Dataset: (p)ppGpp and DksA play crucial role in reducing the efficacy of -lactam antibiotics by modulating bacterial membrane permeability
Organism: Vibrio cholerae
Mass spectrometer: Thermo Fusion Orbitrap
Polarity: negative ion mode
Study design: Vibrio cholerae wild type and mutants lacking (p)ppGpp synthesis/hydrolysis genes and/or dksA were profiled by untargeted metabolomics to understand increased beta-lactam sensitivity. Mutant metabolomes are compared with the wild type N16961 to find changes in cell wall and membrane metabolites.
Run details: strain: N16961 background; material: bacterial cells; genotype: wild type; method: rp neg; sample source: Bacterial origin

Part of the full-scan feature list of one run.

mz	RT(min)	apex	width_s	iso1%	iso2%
178.087	3.91	5.9e3	35	-	-
418.059	3.94	3.0e4	7	-	-
171.030	3.94	1.5e4	9	-	-
177.040	3.94	4.9e3	119	-	-
104.928	3.94	2.5e3	16	-	-
90.993	3.97	1.5e4	16	-	-
385.108	3.97	9.9e3	9	-	-
196.944	3.97	7.5e3	78	-	-
90.774	3.97	7.2e3	28	-	-
91.234	3.97	6.7e3	62	-	-
112.004	3.97	3.7e3	44	-	-
123.009	4.00	8.6e3	297	-	-
155.071	4.00	3.1e3	25	-	-
192.959	4.00	2.5e3	18	-	-
438.584	4.03	2.9e4	9	36	-
90.995	4.03	1.2e4	28	-	-
603.661	4.03	1.0e4	12	-	-
161.850	4.03	5.8e3	46	-	-
262.912	4.03	5.1e3	16	-	-
575.600	4.03	5.0e3	9	-	-
469.913	4.03	4.5e3	12	-	-
119.907	4.03	4.1e3	39	-	-
217.850	4.03	3.9e3	11	-	-
256.921	4.03	3.4e3	32	-	-
174.865	4.03	2.5e3	23	-	-
453.211	4.06	2.5e4	5	-	-
90.993	4.06	1.7e4	12	-	-
185.046	4.06	1.3e4	7	-	-
467.092	4.06	1.2e4	7	-	-
245.895	4.06	4.2e3	16	-	-
258.819	4.06	3.8e3	41	-	-
332.922	4.06	3.7e3	16	-	-
155.897	4.06	3.0e3	23	-	-
472.834	4.06	2.7e3	11	-	-
192.929	4.09	2.7e4	41	-	-
332.147	4.09	1.7e4	7	-	-
225.038	4.09	1.5e4	9	-	-
500.096	4.09	1.1e4	11	-	-
159.879	4.09	9.0e3	30	-	-
163.929	4.09	8.2e3	248	-	-
128.878	4.09	7.6e3	101	-	-
163.839	4.09	4.0e3	12	-	-
297.827	4.09	3.4e3	16	-	-
309.856	4.09	3.2e3	19	-	-
176.960	4.09	3.1e3	16	-	-
232.932	4.12	1.1e4	191	-	-
466.087	4.12	6.8e3	5	-	-
208.937	4.12	4.1e3	23	-	-
127.002	4.12	4.1e3	35	-	-
173.118	4.12	3.8e3	92	-	-
207.837	4.15	3.3e4	60	-	-
161.876	4.15	6.2e3	18	-	-
361.872	4.15	6.2e3	28	-	-
662.217	4.15	5.2e3	11	-	-
433.837	4.15	4.5e3	14	-	-
456.879	4.15	3.8e3	16	-	-
216.880	4.15	3.7e3	46	-	-
200.063	4.15	3.5e3	16	-	-
324.908	4.15	3.3e3	28	-	-
201.113	4.15	3.1e3	46	-	-
125.024	4.15	3.1e3	9	-	-
524.849	4.15	3.0e3	14	-	-
205.840	4.18	3.5e4	60	-	-
146.961	4.18	1.3e4	12	-	-
324.881	4.18	4.2e3	21	-	-
83.050	4.21	1.9e4	7	-	-
147.012	4.21	1.7e4	11	-	-
375.878	4.21	1.5e4	74	-	-
297.901	4.21	4.4e3	19	-	-
460.856	4.21	4.3e3	18	-	-
300.902	4.21	4.1e3	14	-	-
392.868	4.21	3.4e3	19	-	-
350.928	4.21	3.2e3	18	-	-
484.049	4.24	2.2e4	11	-	-
141.056	4.24	2.2e4	7	-	-
102.949	4.24	1.7e4	343	-	-
560.145	4.24	1.3e4	9	-	-
349.027	4.24	1.1e4	12	-	-
99.045	4.24	7.6e3	69	-	-
135.031	4.24	3.8e3	19	-	-
537.901	4.24	3.8e3	12	-	-
266.851	4.24	3.3e3	19	-	-
588.656	4.27	3.0e4	9	41	-
374.157	4.27	8.1e3	9	-	-
191.929	4.27	5.8e3	170	-	-
257.919	4.27	4.9e3	39	-	-
396.891	4.27	4.7e3	69	-	-
387.115	4.27	4.3e3	19	-	-
370.886	4.27	4.1e3	51	-	-
511.853	4.27	4.0e3	21	-	-
102.933	4.27	2.8e3	19	-	-
442.053	4.30	7.8e3	27	-	-
222.950	4.30	3.7e3	44	-	-
158.046	4.30	3.3e3	14	-	-
246.965	4.30	3.2e3	30	-	-
614.637	4.33	1.5e4	7	-	-
633.111	4.33	1.5e4	9	120	-
286.039	4.33	1.3e4	9	-	-
190.018	4.33	1.2e4	83	-	-
621.122	4.33	5.9e3	11	-	-
237.908	4.33	3.8e3	25	-	-
174.828	4.33	3.6e3	30	-	-
235.909	4.33	3.3e3	30	-	-
123.020	4.33	3.2e3	27	-	-
607.643	4.36	1.1e4	12	-	-
584.676	4.36	7.2e3	25	-	-
253.827	4.36	4.4e3	28	-	-
85.029	4.36	4.2e3	104	-	-
342.948	4.36	3.5e3	11	-	-
163.839	4.36	3.3e3	18	-	-
617.225	4.36	3.3e3	80	-	-
172.098	4.36	2.5e3	19	-	-
671.149	4.39	1.2e4	11	-	-
91.235	4.39	8.4e3	30	-	-
241.011	4.39	3.8e3	9	-	-
402.995	4.39	3.1e3	18	-	-
173.045	4.42	5.3e3	25	-	-
257.959	4.42	3.7e3	28	-	-
91.014	4.45	1.5e4	14	-	-
610.630	4.45	5.9e3	42	-	-
174.829	4.45	4.1e3	14	-	-
283.913	4.45	3.1e3	19	-	-
346.162	4.48	3.1e4	9	-	-
584.174	4.48	1.5e4	21	-	-
403.879	4.48	4.1e3	27	-	-
141.019	4.48	3.9e3	32	-	-
270.971	4.48	3.4e3	28	-	-
159.986	4.48	3.1e3	18	-	-
227.967	4.48	2.8e3	16	-	-
165.032	4.50	3.5e4	7	-	-
446.072	4.50	1.4e4	7	-	-
73.029	4.50	4.3e3	62	-	-
309.856	4.50	3.4e3	12	-	-
336.859	4.50	3.4e3	39	-	-
240.911	4.50	3.3e3	21	-	-
136.863	4.53	1.3e4	14	-	-
330.167	4.53	1.0e4	5	-	-
137.899	4.53	4.2e3	21	-	-
90.992	4.56	1.6e4	23	-	-
172.868	4.56	1.5e4	315	-	-
98.025	4.56	8.4e3	372	-	-
184.916	4.56	6.7e3	32	-	-
409.006	4.56	6.6e3	23	-	-
68.996	4.56	5.1e3	51	-	-
492.806	4.56	3.1e3	25	-	-
113.000	4.59	1.3e4	14	-	-
382.551	4.59	1.1e4	23	-	-
90.773	4.59	8.5e3	94	-	-
179.035	4.59	6.7e3	19	-	-
400.909	4.59	4.1e3	12	-	-
511.853	4.59	4.1e3	21	-	-
263.956	4.59	3.7e3	73	-	-
385.880	4.59	3.3e3	9	-	-
360.178	4.62	2.7e4	7	-	-
209.067	4.62	8.4e3	138	-	-
439.889	4.62	8.3e3	69	-	-
450.119	4.62	7.3e3	7	-	-
479.869	4.62	4.6e3	53	-	-
155.035	4.62	3.4e3	53	-	-
346.056	4.62	3.2e3	35	-	-
303.896	4.62	3.2e3	16	-	-
524.671	4.62	3.2e3	9	-	-
443.831	4.65	5.2e3	21	-	-
256.822	4.65	4.6e3	11	-	-
392.868	4.65	4.2e3	21	-	-
433.837	4.65	3.4e3	7	-	-
365.889	4.65	3.3e3	27	-	-
173.045	4.65	3.0e3	16	-	-
523.169	4.68	2.2e4	7	40	-
193.035	4.68	4.3e3	195	-	-
296.948	4.68	3.8e3	14	-	-
582.881	4.68	3.8e3	30	-	-
253.827	4.68	3.8e3	28	-	-
203.844	4.68	3.2e3	12	-	-
324.846	4.68	2.9e3	12	-	-
130.957	4.68	2.8e3	11	-	-
170.871	4.71	2.4e4	269	-	-
126.881	4.71	1.2e4	154	-	-
602.672	4.71	1.1e4	12	-	-
114.990	4.71	7.7e3	78	-	-
148.061	4.71	6.2e3	27	-	-
460.856	4.71	4.3e3	23	-	-
95.025	4.71	3.9e3	14	-	-
588.898	4.71	3.9e3	25	-	-
308.916	4.71	3.9e3	16	-	-
266.851	4.71	3.5e3	21	-	-
464.879	4.71	3.0e3	9	-	-
112.999	4.74	1.7e4	35	-	-
330.899	4.74	6.1e3	53	-	-
113.061	4.74	5.6e3	89	-	-
463.896	4.74	5.3e3	27	-	-
216.937	4.74	4.8e3	35	-	-
88.012	4.74	4.5e3	39	-	-
325.906	4.74	4.3e3	53	-	-
437.848	4.74	4.0e3	18	-	-
307.896	4.74	3.7e3	9	-	-
452.850	4.74	3.6e3	39	-	-
172.958	4.74	3.3e3	9	-	-
443.866	4.77	8.9e3	25	-	-
304.909	4.77	4.2e3	96	-	-
